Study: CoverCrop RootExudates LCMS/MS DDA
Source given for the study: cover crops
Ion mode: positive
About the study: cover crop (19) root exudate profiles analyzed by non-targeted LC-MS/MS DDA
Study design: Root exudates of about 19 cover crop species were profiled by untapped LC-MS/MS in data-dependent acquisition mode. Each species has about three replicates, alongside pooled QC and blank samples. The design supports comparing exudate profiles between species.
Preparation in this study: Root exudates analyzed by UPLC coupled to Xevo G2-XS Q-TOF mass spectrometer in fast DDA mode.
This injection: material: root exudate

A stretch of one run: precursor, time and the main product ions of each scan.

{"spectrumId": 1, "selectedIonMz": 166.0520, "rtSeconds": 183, "peaks": [[77.040, 6], [77.045, 3], [80.054, 4], [84.954, 17], [84.962, 100], [85.039, 4], [85.045, 7], [91.055, 3], [95.061, 5], [96.078, 4], [102.042, 5], [103.054, 21], [109.056, 7], [120.081, 13], [123.070, 8], [123.090, 4], [124.068, 4], [139.052, 3], [139.065, 8], [140.053, 4], [150.089, 4], [152.137, 4]]}

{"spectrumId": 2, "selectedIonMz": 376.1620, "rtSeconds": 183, "peaks": [[70.066, 23], [109.092, 15], [136.061, 17], [139.103, 16], [144.106, 19], [148.040, 16], [164.120, 16], [165.103, 17], [169.135, 100], [169.146, 21], [186.112, 19], [195.121, 16], [206.135, 23], [224.135, 27], [233.132, 31], [241.090, 15], [261.138, 34], [262.107, 45], [315.109, 22], [319.135, 15], [332.165, 16], [359.208, 16]]}

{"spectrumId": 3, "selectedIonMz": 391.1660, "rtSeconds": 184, "peaks": [[100.117, 53], [105.073, 30], [120.077, 28], [149.008, 25], [150.088, 49], [150.096, 100], [154.093, 35], [166.126, 26], [168.146, 37], [169.135, 34], [180.101, 36], [194.119, 29], [198.119, 41], [208.063, 51], [212.121, 48], [212.140, 47], [223.140, 35], [228.164, 48], [229.174, 28], [245.118, 42], [300.745, 30], [305.104, 29]]}

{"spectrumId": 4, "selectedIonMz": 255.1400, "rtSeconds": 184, "peaks": [[77.043, 8], [93.072, 6], [95.055, 5], [107.060, 6], [107.069, 7], [108.072, 7], [108.078, 14], [109.077, 8], [119.072, 6], [123.039, 5], [136.083, 4], [149.096, 6], [149.119, 5], [154.132, 7], [163.130, 8], [182.121, 5], [191.159, 23], [192.157, 7], [196.991, 10], [219.150, 100], [220.151, 7], [237.165, 37]]}

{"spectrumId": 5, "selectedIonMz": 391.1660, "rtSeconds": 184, "peaks": [[109.101, 34], [120.084, 66], [130.047, 33], [130.057, 81], [136.062, 61], [147.046, 43], [150.091, 81], [168.142, 58], [175.104, 33], [198.116, 56], [208.058, 77], [208.068, 44], [212.127, 100], [212.139, 68], [228.161, 53], [229.163, 58], [238.067, 32], [240.082, 32], [343.169, 63], [355.177, 40], [373.184, 37], [391.165, 43]]}

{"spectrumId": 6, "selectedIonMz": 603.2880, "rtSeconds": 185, "peaks": [[117.075, 41], [171.993, 33], [185.136, 73], [229.151, 34], [300.115, 38], [345.153, 33], [359.152, 38], [359.163, 48], [373.132, 38], [386.208, 34], [391.175, 100], [405.257, 47], [407.233, 45], [440.227, 33], [441.207, 73], [456.221, 41], [482.190, 44], [504.292, 33], [559.227, 45], [560.195, 43], [562.033, 44], [576.664, 36]]}

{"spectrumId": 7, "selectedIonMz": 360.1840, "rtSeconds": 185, "peaks": [[72.081, 29], [84.043, 20], [86.098, 43], [86.107, 11], [118.094, 12], [119.054, 11], [129.065, 46], [129.077, 14], [154.046, 12], [170.129, 32], [183.112, 11], [197.130, 100], [198.136, 20], [201.124, 13], [215.141, 90], [215.157, 20], [216.134, 17], [216.143, 17], [249.886, 11], [259.082, 24], [278.119, 16], [305.126, 11]]}

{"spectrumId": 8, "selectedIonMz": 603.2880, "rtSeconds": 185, "peaks": [[86.098, 56], [88.040, 39], [174.067, 37], [180.045, 71], [196.133, 43], [217.106, 64], [254.069, 100], [255.109, 42], [281.084, 64], [285.158, 40], [292.050, 74], [307.093, 42], [325.148, 61], [342.200, 44], [387.197, 60], [407.209, 43], [412.064, 46], [426.145, 46], [447.056, 40], [456.117, 62], [458.188, 89], [473.220, 46]]}

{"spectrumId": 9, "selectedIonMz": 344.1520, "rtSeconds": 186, "peaks": [[70.064, 9], [86.097, 21], [116.072, 100], [121.105, 8], [127.087, 6], [130.049, 4], [132.100, 7], [141.105, 25], [143.122, 5], [147.088, 5], [156.101, 8], [156.108, 9], [166.093, 4], [183.122, 7], [186.129, 7], [189.126, 7], [201.118, 26], [201.127, 42], [201.137, 12], [213.095, 6], [242.049, 4], [279.101, 5]]}

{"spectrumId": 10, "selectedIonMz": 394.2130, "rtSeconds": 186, "peaks": [[73.031, 73], [105.069, 46], [113.031, 51], [121.083, 37], [123.063, 39], [157.128, 100], [173.125, 51], [210.087, 37], [214.099, 46], [219.064, 66], [222.112, 45], [266.187, 43], [272.125, 37], [304.230, 55], [312.097, 43], [324.149, 42], [324.161, 49], [332.154, 41], [376.219, 51], [376.235, 49], [377.138, 41], [394.215, 56]]}

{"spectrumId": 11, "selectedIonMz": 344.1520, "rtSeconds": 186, "peaks": [[72.081, 46], [86.103, 19], [88.043, 28], [116.068, 92], [116.075, 81], [132.101, 11], [138.095, 12], [141.099, 20], [141.107, 45], [156.103, 15], [169.098, 22], [184.105, 9], [186.121, 19], [186.130, 11], [188.101, 9], [201.123, 100], [202.129, 9], [241.003, 12], [268.098, 8], [283.098, 14], [311.166, 15], [327.151, 8]]}

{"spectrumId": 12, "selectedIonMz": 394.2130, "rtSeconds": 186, "peaks": [[86.096, 60], [98.059, 38], [112.069, 37], [120.102, 36], [130.057, 100], [136.065, 43], [188.109, 38], [204.073, 99], [204.150, 55], [225.127, 43], [230.096, 78], [233.081, 37], [236.061, 38], [252.183, 37], [263.076, 46], [264.152, 37], [267.150, 41], [306.050, 40], [322.236, 65], [335.175, 46], [376.176, 41], [394.219, 49]]}

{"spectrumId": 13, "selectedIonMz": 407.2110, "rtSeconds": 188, "peaks": [[86.096, 5], [130.157, 5], [130.174, 4], [160.119, 6], [164.108, 28], [182.118, 5], [196.136, 14], [210.110, 8], [212.129, 9], [212.139, 5], [230.142, 18], [240.126, 5], [277.200, 8], [279.102, 5], [323.196, 100], [324.195, 10], [324.208, 11], [353.201, 9], [353.213, 8], [371.217, 15], [372.228, 6], [390.085, 5]]}

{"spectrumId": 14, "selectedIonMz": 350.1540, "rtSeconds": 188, "peaks": [[74.062, 21], [98.062, 13], [119.087, 14], [120.082, 33], [123.078, 14], [134.094, 21], [164.077, 16], [179.099, 13], [181.086, 12], [192.072, 10], [194.120, 100], [195.130, 9], [212.132, 12], [230.135, 24], [230.145, 30], [231.140, 27], [250.084, 10], [251.116, 11], [253.145, 10], [259.164, 10], [290.160, 29], [329.225, 11]]}

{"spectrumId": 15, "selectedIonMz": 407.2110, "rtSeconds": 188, "peaks": [[86.098, 7], [86.108, 6], [130.157, 12], [132.107, 5], [164.108, 19], [194.115, 7], [196.132, 6], [210.111, 7], [212.132, 33], [230.140, 18], [230.157, 5], [245.193, 7], [258.136, 6], [262.153, 5], [277.191, 22], [281.153, 6], [307.216, 7], [323.199, 100], [324.201, 19], [353.205, 11], [353.218, 8], [371.220, 27]]}

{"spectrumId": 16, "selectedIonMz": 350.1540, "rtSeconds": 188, "peaks": [[74.059, 29], [93.072, 10], [108.081, 11], [110.062, 11], [119.090, 20], [120.081, 27], [120.090, 12], [137.068, 11], [148.114, 13], [152.059, 12], [158.080, 11], [164.108, 40], [170.117, 10], [186.120, 15], [194.119, 100], [212.128, 77], [230.135, 41], [230.146, 41], [249.163, 13], [253.153, 20], [254.139, 12], [290.158, 27]]}

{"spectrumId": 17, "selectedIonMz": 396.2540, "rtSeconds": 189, "peaks": [[74.059, 16], [87.064, 13], [106.067, 12], [116.073, 12], [127.041, 11], [150.093, 40], [166.092, 23], [186.111, 33], [186.120, 22], [198.091, 17], [238.237, 18], [274.038, 16], [282.142, 11], [292.098, 15], [324.271, 13], [342.262, 28], [343.165, 60], [343.262, 16], [360.278, 100], [378.284, 51], [378.304, 23], [379.291, 15]]}

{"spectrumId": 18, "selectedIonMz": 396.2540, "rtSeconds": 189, "peaks": [[84.087, 11], [110.076, 15], [121.036, 15], [150.094, 62], [152.103, 11], [168.098, 12], [186.119, 15], [191.146, 10], [211.081, 10], [213.124, 22], [220.096, 10], [234.117, 14], [244.198, 13], [250.127, 10], [297.163, 22], [324.257, 12], [342.267, 74], [343.161, 67], [343.181, 16], [343.279, 12], [360.275, 100], [378.288, 68]]}

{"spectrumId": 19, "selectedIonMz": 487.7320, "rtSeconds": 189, "peaks": [[104.110, 52], [131.120, 52], [143.123, 56], [145.093, 45], [153.070, 48], [154.049, 100], [154.060, 48], [171.069, 49], [179.034, 86], [179.046, 62], [184.075, 36], [197.133, 36], [209.029, 74], [234.146, 40], [235.088, 55], [235.140, 49], [236.068, 36], [256.138, 43], [285.197, 42], [370.219, 36], [385.119, 74], [453.310, 38]]}

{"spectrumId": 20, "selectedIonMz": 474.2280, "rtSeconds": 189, "peaks": [[86.097, 18], [87.108, 16], [130.111, 10], [133.064, 17], [143.023, 9], [143.117, 11], [149.102, 19], [165.068, 9], [173.027, 12], [178.129, 11], [201.128, 100], [210.163, 9], [211.067, 10], [213.132, 19], [229.124, 45], [258.124, 20], [278.148, 12], [331.117, 13], [335.181, 18], [373.705, 9], [413.283, 14], [474.221, 12]]}

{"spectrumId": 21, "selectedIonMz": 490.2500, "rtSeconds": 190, "peaks": [[140.075, 9], [175.124, 10], [198.113, 11], [198.128, 13], [230.142, 28], [245.122, 14], [263.177, 33], [275.175, 13], [283.201, 10], [291.165, 15], [291.175, 45], [293.195, 20], [307.137, 10], [311.196, 35], [311.210, 14], [329.087, 100], [330.117, 11], [339.200, 15], [347.219, 10], [347.234, 15], [375.220, 18], [403.140, 12]]}

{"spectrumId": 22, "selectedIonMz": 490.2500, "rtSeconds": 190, "peaks": [[86.094, 11], [116.078, 12], [185.045, 9], [198.119, 9], [216.125, 12], [237.158, 11], [248.146, 21], [263.175, 87], [264.180, 9], [265.186, 14], [291.160, 13], [291.177, 28], [299.135, 11], [311.191, 31], [311.208, 45], [321.185, 13], [329.087, 100], [329.210, 9], [339.187, 14], [339.198, 12], [359.902, 14], [474.207, 10]]}

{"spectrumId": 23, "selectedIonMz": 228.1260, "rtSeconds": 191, "peaks": [[70.074, 6], [74.021, 9], [79.052, 9], [82.045, 8], [83.085, 17], [88.990, 8], [100.080, 8], [105.074, 8], [107.088, 6], [110.095, 8], [111.088, 8], [133.106, 7], [140.107, 6], [142.079, 13], [146.075, 7], [156.104, 10], [158.064, 6], [158.982, 10], [164.108, 8], [183.094, 100], [183.110, 14], [214.111, 7]]}

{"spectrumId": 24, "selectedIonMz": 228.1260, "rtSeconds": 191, "peaks": [[91.061, 7], [99.059, 15], [100.931, 7], [106.072, 8], [110.102, 17], [114.092, 6], [115.051, 12], [115.060, 12], [116.067, 7], [116.074, 7], [120.090, 6], [128.074, 10], [142.066, 16], [147.057, 7], [156.103, 9], [182.074, 7], [182.088, 9], [183.094, 100], [184.099, 22], [187.109, 7], [201.072, 13], [211.074, 10]]}

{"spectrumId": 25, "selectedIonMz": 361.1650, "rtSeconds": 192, "peaks": [[81.036, 22], [100.110, 15], [102.058, 12], [130.043, 14], [130.052, 93], [139.057, 12], [142.055, 14], [162.051, 11], [164.076, 42], [168.140, 33], [180.066, 31], [184.117, 25], [198.089, 14], [208.067, 30], [209.065, 12], [212.130, 100], [222.075, 13], [226.071, 18], [228.051, 12], [255.143, 12], [316.218, 11], [325.174, 11]]}

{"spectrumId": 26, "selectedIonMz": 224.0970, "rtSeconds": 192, "peaks": [[84.009, 7], [95.057, 13], [96.046, 8], [96.051, 6], [101.947, 8], [103.060, 4], [104.058, 5], [106.049, 5], [111.058, 8], [119.086, 8], [120.089, 6], [123.061, 14], [124.042, 100], [124.049, 22], [124.067, 4], [124.894, 8], [137.963, 5], [142.909, 5], [143.081, 13], [148.084, 12], [150.137, 6], [165.009, 8]]}

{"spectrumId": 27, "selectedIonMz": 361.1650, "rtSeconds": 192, "peaks": [[97.034, 15], [100.113, 26], [130.050, 50], [130.057, 69], [136.062, 16], [162.058, 34], [163.059, 19], [164.065, 16], [164.074, 16], [168.139, 33], [180.068, 14], [182.087, 36], [184.114, 19], [198.080, 26], [201.125, 16], [206.969, 25], [208.061, 89], [212.064, 15], [212.129, 100], [212.139, 59], [213.130, 21], [226.074, 13]]}

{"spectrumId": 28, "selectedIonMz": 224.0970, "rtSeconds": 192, "peaks": [[55.058, 20], [71.951, 8], [96.940, 16], [97.972, 20], [101.954, 14], [109.985, 9], [110.046, 8], [123.054, 8], [124.037, 74], [124.045, 100], [124.899, 17], [125.027, 11], [132.027, 15], [138.101, 12], [138.965, 13], [139.976, 11], [142.906, 22], [143.090, 17], [148.107, 8], [183.035, 8], [197.111, 8], [207.153, 20]]}

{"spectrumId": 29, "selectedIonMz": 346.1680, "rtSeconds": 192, "peaks": [[72.079, 6], [86.097, 20], [141.100, 18], [142.085, 8], [151.089, 6], [156.066, 10], [156.099, 12], [175.112, 8], [183.109, 16], [187.109, 45], [187.134, 7], [188.120, 6], [191.071, 6], [201.125, 100], [202.122, 6], [206.127, 7], [209.113, 11], [247.119, 5], [254.158, 6], [260.139, 7], [265.167, 6], [274.099, 7]]}

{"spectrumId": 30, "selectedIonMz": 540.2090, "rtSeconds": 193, "peaks": [[112.122, 27], [160.067, 26], [171.127, 38], [174.035, 40], [190.120, 32], [191.123, 28], [194.126, 27], [232.144, 33], [242.064, 32], [278.095, 100], [296.102, 31], [355.152, 42], [360.185, 35], [361.243, 27], [378.190, 26], [378.223, 35], [391.180, 34], [392.177, 30], [396.131, 28], [478.085, 27], [504.198, 30], [523.284, 27]]}

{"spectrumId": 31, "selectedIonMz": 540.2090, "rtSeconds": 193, "peaks": [[190.125, 39], [194.115, 37], [195.098, 27], [203.076, 28], [217.089, 35], [243.081, 33], [256.132, 26], [260.084, 29], [268.027, 28], [299.127, 27], [300.155, 33], [311.214, 29], [327.168, 100], [328.133, 32], [345.167, 45], [378.202, 30], [379.195, 65], [426.668, 36], [481.143, 31], [495.199, 31], [504.223, 38], [522.235, 49]]}

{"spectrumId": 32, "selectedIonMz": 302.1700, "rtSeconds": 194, "peaks": [[72.079, 15], [72.084, 47], [73.091, 26], [86.099, 27], [88.045, 19], [97.033, 12], [104.116, 25], [107.052, 13], [118.082, 11], [135.098, 13], [143.119, 100], [144.118, 12], [144.126, 22], [160.075, 19], [171.087, 11], [182.082, 13], [191.082, 12], [202.112, 10], [226.036, 14], [228.110, 16], [257.129, 11], [267.043, 10]]}

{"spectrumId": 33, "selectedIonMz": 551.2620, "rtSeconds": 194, "peaks": [[102.054, 12], [164.109, 28], [205.102, 10], [245.187, 14], [260.169, 10], [281.031, 12], [323.195, 100], [331.097, 11], [331.132, 24], [335.175, 11], [346.217, 43], [362.201, 17], [371.237, 13], [372.189, 11], [388.204, 10], [405.194, 10], [430.722, 12], [457.220, 10], [486.234, 10], [507.281, 16], [534.283, 13], [551.263, 27]]}

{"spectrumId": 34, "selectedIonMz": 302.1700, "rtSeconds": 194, "peaks": [[70.070, 16], [72.079, 46], [72.088, 27], [86.096, 27], [86.105, 19], [94.081, 21], [107.050, 26], [119.096, 19], [126.060, 12], [136.067, 24], [136.085, 12], [143.120, 100], [144.121, 17], [146.084, 14], [170.095, 25], [172.131, 13], [180.061, 12], [191.080, 11], [220.961, 14], [242.120, 18], [246.124, 17], [267.177, 14]]}

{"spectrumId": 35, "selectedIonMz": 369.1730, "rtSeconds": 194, "peaks": [[114.090, 81], [128.076, 38], [131.119, 27], [136.072, 29], [140.143, 24], [155.092, 32], [164.112, 37], [177.055, 29], [189.140, 62], [189.154, 29], [190.144, 31], [195.057, 24], [207.148, 33], [212.136, 28], [224.126, 27], [226.144, 58], [229.114, 28], [236.121, 35], [240.128, 100], [241.156, 28], [313.221, 27], [352.121, 25]]}

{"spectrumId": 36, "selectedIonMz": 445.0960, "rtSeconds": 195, "peaks": [[121.031, 8], [128.046, 4], [129.108, 4], [145.027, 6], [173.141, 4], [185.167, 8], [185.950, 3], [227.015, 3], [237.171, 4], [259.116, 4], [296.075, 100], [297.073, 4], [297.084, 14], [323.083, 26], [323.101, 10], [324.090, 7], [359.091, 3], [418.113, 16], [418.130, 6], [419.126, 12]]}

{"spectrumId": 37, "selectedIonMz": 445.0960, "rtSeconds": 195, "peaks": [[145.024, 4], [145.035, 5], [147.054, 3], [173.138, 4], [265.112, 4], [296.078, 100], [297.084, 8], [301.196, 4], [323.086, 19], [349.209, 4], [418.097, 3], [418.111, 7]]}

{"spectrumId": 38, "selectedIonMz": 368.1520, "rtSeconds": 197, "peaks": [[112.111, 14], [154.096, 15], [184.059, 31], [184.070, 17], [189.139, 22], [189.154, 26], [193.142, 13], [198.094, 19], [224.093, 12], [251.132, 16], [251.142, 12], [253.153, 17], [255.096, 36], [262.112, 16], [276.149, 20], [287.118, 19], [297.144, 100], [298.150, 24], [307.168, 17], [324.138, 12], [328.064, 11], [368.149, 22]]}

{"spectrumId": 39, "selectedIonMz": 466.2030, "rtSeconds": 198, "peaks": [[104.024, 11], [136.061, 14], [180.085, 11], [191.116, 12], [221.133, 12], [226.010, 18], [231.111, 17], [268.013, 11], [283.095, 13], [299.101, 21], [306.085, 11], [323.968, 11], [345.169, 16], [352.171, 11], [353.075, 14], [385.975, 100], [395.190, 15], [405.178, 35], [408.115, 18], [423.248, 17], [449.209, 11], [466.202, 70]]}

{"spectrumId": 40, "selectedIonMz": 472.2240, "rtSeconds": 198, "peaks": [[102.051, 32], [103.090, 55], [122.067, 31], [125.109, 31], [147.078, 72], [167.109, 27], [186.097, 27], [209.032, 30], [221.051, 30], [227.206, 29], [278.056, 34], [283.182, 100], [293.167, 42], [296.134, 30], [304.177, 33], [305.063, 40], [311.200, 44], [355.154, 28], [393.114, 32], [413.197, 43], [427.120, 30], [429.254, 27]]}

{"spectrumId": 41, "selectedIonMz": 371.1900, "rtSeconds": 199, "peaks": [[84.042, 13], [84.085, 25], [86.097, 23], [96.044, 12], [96.054, 19], [98.061, 25], [98.100, 13], [114.064, 15], [122.068, 12], [132.099, 15], [154.123, 12], [164.109, 100], [194.125, 22], [196.133, 25], [210.115, 42], [210.127, 11], [212.124, 56], [212.136, 24], [240.121, 14], [258.138, 26], [323.204, 33], [335.183, 13]]}

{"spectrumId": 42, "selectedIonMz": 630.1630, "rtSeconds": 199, "peaks": [[84.046, 12], [132.054, 10], [293.145, 10], [341.134, 10], [346.096, 12], [359.254, 8], [367.657, 10], [385.213, 8], [390.185, 8], [415.126, 15], [463.195, 8], [468.123, 14], [481.133, 100], [482.144, 22], [486.782, 12], [498.191, 8], [499.142, 11], [499.161, 8], [501.148, 8], [508.131, 8], [508.156, 48], [571.220, 9]]}

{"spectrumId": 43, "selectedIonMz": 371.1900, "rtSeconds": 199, "peaks": [[82.030, 11], [84.045, 9], [86.096, 12], [96.047, 26], [112.036, 13], [129.069, 12], [138.060, 18], [164.110, 100], [194.133, 12], [196.131, 22], [210.106, 16], [212.129, 22], [213.131, 13], [238.191, 11], [240.130, 14], [258.128, 21], [258.140, 14], [305.186, 11], [324.199, 21], [324.208, 9], [327.149, 11], [354.164, 11]]}

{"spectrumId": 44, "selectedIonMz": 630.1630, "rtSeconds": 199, "peaks": [[116.039, 9], [223.126, 12], [227.087, 12], [228.140, 19], [319.086, 14], [319.123, 12], [414.150, 20], [464.085, 11], [481.133, 100], [481.188, 9], [482.133, 12], [497.136, 17], [499.255, 11], [508.145, 69], [509.154, 13], [538.153, 19], [603.167, 15], [610.375, 11], [613.176, 11], [613.254, 10], [616.338, 10], [628.054, 13]]}

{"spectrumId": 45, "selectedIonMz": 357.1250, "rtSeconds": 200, "peaks": [[86.101, 24], [100.078, 32], [103.044, 68], [112.109, 24], [114.088, 24], [120.080, 28], [129.111, 34], [149.024, 35], [152.068, 25], [162.051, 23], [180.070, 100], [196.135, 36], [197.134, 25], [208.066, 31], [210.105, 23], [214.133, 36], [228.131, 53], [233.115, 28], [257.111, 27], [258.099, 25], [277.176, 23], [325.087, 46]]}

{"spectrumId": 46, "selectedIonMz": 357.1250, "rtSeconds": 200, "peaks": [[83.087, 24], [86.098, 24], [95.086, 24], [97.026, 23], [103.039, 100], [112.112, 23], [122.087, 25], [131.068, 24], [132.103, 27], [138.097, 38], [149.024, 23], [164.123, 32], [180.062, 23], [180.069, 28], [186.074, 25], [191.037, 28], [201.131, 28], [204.070, 24], [208.055, 27], [214.136, 56], [267.074, 30], [340.234, 28]]}

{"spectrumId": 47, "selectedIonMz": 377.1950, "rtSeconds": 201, "peaks": [[84.045, 15], [130.093, 14], [135.049, 13], [136.078, 24], [164.106, 24], [164.115, 27], [166.087, 43], [166.130, 15], [173.089, 14], [178.126, 23], [180.098, 13], [182.118, 20], [200.133, 21], [210.062, 17], [210.117, 29], [219.080, 19], [232.125, 22], [243.087, 100], [244.101, 18], [319.136, 81], [323.203, 22], [324.201, 26]]}

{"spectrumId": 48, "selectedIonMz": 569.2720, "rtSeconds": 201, "peaks": [[86.098, 5], [129.100, 5], [132.049, 6], [196.132, 6], [210.112, 16], [211.116, 6], [237.164, 5], [245.190, 7], [259.032, 5], [304.041, 7], [323.197, 100], [324.200, 18], [324.217, 11], [336.148, 7], [353.203, 16], [362.135, 7], [370.195, 8], [371.216, 5], [376.152, 6], [414.213, 5], [509.234, 7], [569.279, 21]]}

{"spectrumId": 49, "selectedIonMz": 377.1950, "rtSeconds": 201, "peaks": [[57.039, 13], [120.088, 14], [148.072, 14], [164.110, 100], [166.087, 14], [190.127, 22], [196.140, 15], [200.133, 50], [229.082, 16], [232.115, 25], [235.113, 17], [243.083, 14], [243.089, 36], [244.157, 19], [250.219, 13], [265.165, 13], [319.152, 16], [323.201, 21], [324.206, 18], [342.258, 13], [359.176, 14], [360.248, 18]]}

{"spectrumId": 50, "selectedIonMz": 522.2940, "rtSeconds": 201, "peaks": [[100.112, 63], [111.985, 79], [112.109, 54], [120.084, 100], [127.041, 54], [130.052, 45], [147.046, 47], [200.105, 70], [207.080, 49], [214.057, 66], [220.060, 48], [270.143, 48], [321.151, 60], [322.076, 56], [346.856, 53], [350.195, 62], [394.231, 57], [410.252, 53], [438.209, 62], [438.225, 88], [439.221, 69], [478.226, 62]]}

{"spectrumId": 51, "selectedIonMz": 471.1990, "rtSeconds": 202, "peaks": [[130.052, 82], [173.036, 43], [200.137, 53], [213.184, 45], [223.059, 42], [224.132, 48], [244.242, 43], [252.159, 73], [272.966, 42], [275.156, 74], [282.118, 100], [284.056, 53], [291.032, 65], [325.139, 58], [347.044, 73], [375.190, 73], [380.162, 48], [381.244, 43], [390.040, 45], [409.182, 43], [436.294, 52], [454.223, 75]]}

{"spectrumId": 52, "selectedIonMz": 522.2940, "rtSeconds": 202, "peaks": [[133.074, 100], [163.046, 46], [169.129, 33], [170.123, 34], [255.139, 33], [263.065, 36], [273.121, 83], [291.131, 41], [293.157, 45], [305.171, 48], [313.122, 34], [325.211, 36], [329.093, 35], [351.181, 40], [365.181, 44], [374.141, 54], [379.203, 51], [388.205, 41], [438.239, 42], [468.256, 73], [481.074, 49], [481.193, 52]]}

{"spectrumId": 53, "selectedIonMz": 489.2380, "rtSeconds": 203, "peaks": [[70.069, 8], [116.072, 10], [213.126, 100], [214.125, 11], [226.137, 8], [229.119, 7], [239.071, 7], [245.080, 11], [249.158, 7], [286.168, 18], [307.124, 6], [309.193, 7], [313.006, 8], [331.145, 6], [341.235, 10], [358.239, 23], [371.209, 11], [391.235, 6], [406.228, 7], [410.255, 7], [418.253, 7], [454.260, 7]]}

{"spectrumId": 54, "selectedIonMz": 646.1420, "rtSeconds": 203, "peaks": [[166.069, 14], [192.110, 8], [258.128, 6], [266.123, 7], [335.114, 6], [441.194, 7], [458.260, 6], [464.983, 10], [483.170, 7], [484.262, 6], [497.177, 6], [510.272, 9], [513.222, 7], [514.193, 6], [539.226, 6], [545.314, 6], [546.251, 6], [554.254, 11], [590.517, 8], [598.328, 6], [617.981, 6], [646.150, 100]]}

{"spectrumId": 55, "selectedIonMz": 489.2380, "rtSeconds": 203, "peaks": [[86.093, 12], [86.099, 29], [132.048, 16], [136.076, 23], [136.084, 17], [175.073, 13], [190.065, 15], [198.118, 20], [213.122, 100], [222.118, 13], [229.105, 21], [247.109, 15], [261.144, 14], [265.114, 11], [278.139, 12], [286.174, 24], [314.158, 12], [359.162, 15], [371.139, 14], [372.147, 22], [406.230, 14], [489.245, 21]]}

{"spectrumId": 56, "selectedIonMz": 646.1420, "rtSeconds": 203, "peaks": [[136.076, 46], [202.090, 69], [266.129, 77], [280.164, 87], [281.115, 56], [293.214, 90], [312.205, 95], [330.196, 46], [394.190, 52], [399.165, 46], [406.105, 100], [406.217, 48], [414.237, 75], [457.894, 54], [464.204, 85], [469.121, 75], [495.173, 44], [541.290, 61], [578.173, 54], [583.246, 48], [610.236, 49], [619.153, 46]]}

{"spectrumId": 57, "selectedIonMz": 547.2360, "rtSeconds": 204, "peaks": [[136.066, 11], [157.135, 14], [161.066, 10], [164.997, 13], [189.046, 11], [215.150, 13], [233.160, 9], [245.143, 10], [391.069, 16], [401.064, 17], [415.094, 10], [419.189, 15], [419.203, 28], [433.090, 11], [466.688, 17], [481.106, 10], [483.144, 9], [485.198, 10], [490.072, 10], [511.268, 18], [530.229, 20], [547.244, 100]]}

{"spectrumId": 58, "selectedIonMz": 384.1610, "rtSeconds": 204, "peaks": [[122.062, 12], [125.094, 10], [136.082, 11], [138.051, 13], [151.103, 11], [183.150, 13], [186.061, 14], [186.177, 16], [197.134, 12], [198.095, 11], [209.029, 11], [210.094, 12], [212.182, 11], [223.162, 13], [255.125, 10], [267.088, 14], [281.076, 16], [287.130, 21], [287.141, 100], [302.066, 10], [349.210, 16], [350.245, 13]]}

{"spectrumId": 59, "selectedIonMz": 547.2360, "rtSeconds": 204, "peaks": [[87.082, 47], [145.073, 44], [204.126, 63], [249.095, 50], [249.128, 44], [274.122, 46], [314.083, 59], [319.166, 56], [379.087, 93], [399.134, 47], [402.108, 60], [404.221, 53], [409.096, 56], [410.100, 54], [412.256, 100], [416.078, 54], [419.193, 96], [458.142, 56], [474.232, 62], [477.115, 54], [494.437, 64], [531.226, 53]]}

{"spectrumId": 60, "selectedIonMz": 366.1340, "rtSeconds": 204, "peaks": [[100.114, 69], [112.114, 56], [120.086, 51], [121.029, 74], [163.078, 45], [171.127, 87], [194.128, 42], [199.084, 32], [209.136, 58], [212.094, 33], [216.140, 53], [224.148, 34], [226.144, 56], [226.156, 49], [227.054, 45], [244.159, 100], [260.092, 76], [263.113, 43], [294.687, 39], [309.174, 31], [337.243, 41], [366.130, 40]]}
